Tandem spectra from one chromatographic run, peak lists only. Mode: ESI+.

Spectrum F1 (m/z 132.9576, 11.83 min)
strong (>30%): 105.002 86.992 68.982
medium (5-30%): 123.013 119.018 105.069 104.907 91.023 56.942
weak (<5%): 101.008 91.053 77.008 72.936 58.997

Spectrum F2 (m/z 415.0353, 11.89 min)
strong (>30%): 344.975 91.056 73.046
medium (5-30%): 415.035 331.214 326.967 313.203 107.966 80.947
weak (<5%): 345.024 295.194 105.072 61.010

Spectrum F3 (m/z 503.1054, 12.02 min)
strong (>30%): 344.974 299.060 167.055 149.044
medium (5-30%): 415.035 359.027 283.029 281.050 239.094 107.966 91.057 73.046
weak (<5%): 264.267 221.084

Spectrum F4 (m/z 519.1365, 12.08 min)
strong (>30%): 299.060 167.054
medium (5-30%): 415.035 359.026 344.974 283.029 281.050 239.093 225.041 223.063 149.044 107.966 91.057 73.046

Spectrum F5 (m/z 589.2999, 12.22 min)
strong (>30%): 589.307 464.217 343.164
medium (5-30%): 562.134 465.225 421.237 407.115 406.211 392.195 348.206 346.191 299.138 297.122 100.946

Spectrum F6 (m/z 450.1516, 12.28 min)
strong (>30%): 276.171 231.116 216.092
medium (5-30%): 289.085 276.126 229.100 215.085 203.068 176.069 137.058 58.065
weak (<5%): 164.070 115.054 85.028

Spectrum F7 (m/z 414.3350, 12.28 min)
strong (>30%): 414.335 344.975 91.056 73.046
medium (5-30%): 326.965
weak (<5%): 396.164 336.139 302.143 301.141 285.116 167.054 130.051 80.947 75.025

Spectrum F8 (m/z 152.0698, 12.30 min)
strong (>30%): 134.058 124.074 120.043 110.059 109.051 106.064 92.048 80.048 79.053 65.038
medium (5-30%): 124.020 96.080 96.043 82.064

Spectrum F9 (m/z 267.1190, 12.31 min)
strong (>30%): 225.101
medium (5-30%): 239.117 212.093 211.122 197.106
weak (<5%): 224.093 213.101 210.078 198.090 182.083 55.017

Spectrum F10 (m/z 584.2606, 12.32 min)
strong (>30%): 300.144 299.138 285.122 267.112
medium (5-30%): 584.258 298.129 297.122 287.137 286.128 283.106 271.106 253.132 227.117 225.101

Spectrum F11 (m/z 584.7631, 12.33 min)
strong (>30%): 299.138 287.138 285.122
medium (5-30%): 568.241 301.153 300.144 297.122 286.129 282.111 267.112 241.132 239.117 227.117 225.101

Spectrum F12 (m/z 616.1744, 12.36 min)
strong (>30%): 558.165
medium (5-30%): 557.162 499.151
weak (<5%): 544.150 313.120 299.137 297.122 286.989 62.017

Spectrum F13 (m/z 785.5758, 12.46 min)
strong (>30%): 185.076 184.072
medium (5-30%): 186.077 124.999 86.096
weak (<5%): 187.080 87.099 60.080

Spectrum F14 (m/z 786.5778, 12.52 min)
strong (>30%): 186.077 185.076 184.072
medium (5-30%): 187.080 124.999 87.099 86.096
weak (<5%): 127.003 60.080

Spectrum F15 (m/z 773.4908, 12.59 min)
strong (>30%): 650.582 184.072 146.981
medium (5-30%): 602.579 300.310 185.075 124.998 86.096
weak (<5%): 143.138 140.009 96.004 95.085 55.022

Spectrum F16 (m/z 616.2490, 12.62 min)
strong (>30%): 599.245 581.236 313.117 299.138 297.122
medium (5-30%): 544.225 526.214 462.200 301.115 298.125 285.122 269.126 262.252 257.126

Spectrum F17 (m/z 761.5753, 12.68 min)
strong (>30%): 185.076 184.072
medium (5-30%): 186.077 124.999 86.096
weak (<5%): 187.080 87.099 60.080

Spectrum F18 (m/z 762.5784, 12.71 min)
strong (>30%): 186.077 185.076 184.073
medium (5-30%): 187.080 124.999 86.096
weak (<5%): 127.003 87.099 60.080

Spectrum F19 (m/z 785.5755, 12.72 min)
strong (>30%): 184.072
medium (5-30%): 186.077 185.076 124.999 86.096
weak (<5%): 87.099 60.080

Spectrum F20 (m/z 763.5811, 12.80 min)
strong (>30%): 186.077 185.075 184.072
medium (5-30%): 553.745 310.725 188.082 187.080 124.999 87.099 86.096
weak (<5%): 503.766 264.800 60.080

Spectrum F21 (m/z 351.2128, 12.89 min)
strong (>30%): 337.203 319.193
medium (5-30%): 325.203 56.964
weak (<5%): 337.252 337.156 319.236 307.192 263.997 190.963 140.847 101.058 97.967 94.037

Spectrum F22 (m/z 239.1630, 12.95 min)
strong (>30%): 124.999 86.096
medium (5-30%): 184.072 181.025 180.145 98.983 71.072
weak (<5%): 228.023 226.041 179.143 104.106 57.069 57.033

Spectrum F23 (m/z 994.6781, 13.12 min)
strong (>30%): 184.072
medium (5-30%): 186.077 185.076 124.999 86.096
weak (<5%): 498.344 497.346 104.106 87.099 60.080

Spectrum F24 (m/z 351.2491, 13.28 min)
strong (>30%): 351.249 337.204
medium (5-30%): 319.194 56.964
weak (<5%): 306.008 185.239 103.099 96.952

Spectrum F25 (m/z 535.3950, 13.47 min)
strong (>30%): 535.395 339.249
medium (5-30%): 283.187 255.155
weak (<5%): 299.060 219.134 184.072 104.106

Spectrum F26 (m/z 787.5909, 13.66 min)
strong (>30%): 184.072
medium (5-30%): 186.077 185.076 124.999 86.096
weak (<5%): 87.099 60.080

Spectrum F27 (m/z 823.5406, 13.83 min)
strong (>30%): 184.072
medium (5-30%): 640.594 185.076 162.955 124.999 86.096
weak (<5%): 764.580 146.981 104.106 87.099 71.072 60.080

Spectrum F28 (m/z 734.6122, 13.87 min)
strong (>30%): 185.076 184.072
medium (5-30%): 186.077 124.999 86.096
weak (<5%): 187.080 146.981 104.106 87.099 60.080

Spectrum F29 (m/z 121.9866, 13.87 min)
strong (>30%): 57.934
medium (5-30%): 107.971
weak (<5%): 107.072 94.064 79.054 59.940

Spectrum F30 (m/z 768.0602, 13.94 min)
strong (>30%): 184.072
medium (5-30%): 185.076 124.999 86.096
weak (<5%): 186.077 87.099 60.080

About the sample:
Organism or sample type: Homo sapiens
MS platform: Orbitrap Fusion Lumos
Material: plasma (NIST RM 8231 suite)
Method: C18 HSS T3, positive mode
Extract: cold ethanol protein precipitation
Group: suite 1 material A
Project: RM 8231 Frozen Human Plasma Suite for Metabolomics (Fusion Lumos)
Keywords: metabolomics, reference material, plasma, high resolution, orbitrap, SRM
